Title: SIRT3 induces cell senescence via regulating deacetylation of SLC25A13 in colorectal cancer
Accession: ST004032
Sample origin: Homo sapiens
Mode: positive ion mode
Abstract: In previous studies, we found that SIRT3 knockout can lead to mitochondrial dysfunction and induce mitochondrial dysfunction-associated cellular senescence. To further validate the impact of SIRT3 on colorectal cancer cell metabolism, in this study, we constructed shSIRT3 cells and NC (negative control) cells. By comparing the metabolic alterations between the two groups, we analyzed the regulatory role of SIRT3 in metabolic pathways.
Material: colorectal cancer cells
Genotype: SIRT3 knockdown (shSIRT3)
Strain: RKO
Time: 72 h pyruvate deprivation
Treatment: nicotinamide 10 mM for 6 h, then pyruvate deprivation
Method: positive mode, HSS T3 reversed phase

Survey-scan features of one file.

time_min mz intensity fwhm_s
10.61 294.1320 4.7e5 4
10.61 274.1821 4.0e5 4
10.63 286.2725 2.3e6 8
10.63 119.0852 1.7e6 8
10.63 183.9877 1.2e6 6
10.63 214.1791 9.2e5 7
10.63 243.2054 8.2e5 5
10.65 158.9853 1.7e6 98
10.65 167.9928 1.0e6 6
10.65 268.2621 9.0e5 6
10.66 660.4042 9.1e5 10
10.66 112.5193 6.5e5 5
10.66 112.0755 4.4e5 84
10.68 445.1832 3.4e6 6
10.68 462.2098 1.2e6 6
10.69 233.1093 9.0e5 5
10.69 75.5752 5.9e5 5
10.69 732.5011 4.5e5 5
10.69 108.5174 4.3e5 62
10.69 152.9942 4.2e5 129
10.71 346.3296 5.2e6 5
10.71 659.4010 2.1e6 11
10.73 343.2938 3.9e6 5
10.73 369.3468 1.4e6 6
10.73 240.2309 7.0e5 5
10.73 329.3139 3.6e5 4
10.74 340.2286 6.0e5 5
10.74 295.2589 4.5e5 4
10.74 195.1370 3.1e5 10
10.76 240.1945 7.5e5 5
10.76 286.9566 5.8e5 5
10.76 207.0941 5.2e5 5
10.76 325.2468 3.8e5 5
10.77 285.2521 1.5e6 5
10.77 151.0747 6.9e5 7
10.77 284.9597 6.1e5 5
10.77 188.1061 5.7e5 6
10.77 123.0801 5.7e5 57
10.77 340.2563 4.0e5 10
10.77 289.0465 3.7e5 5
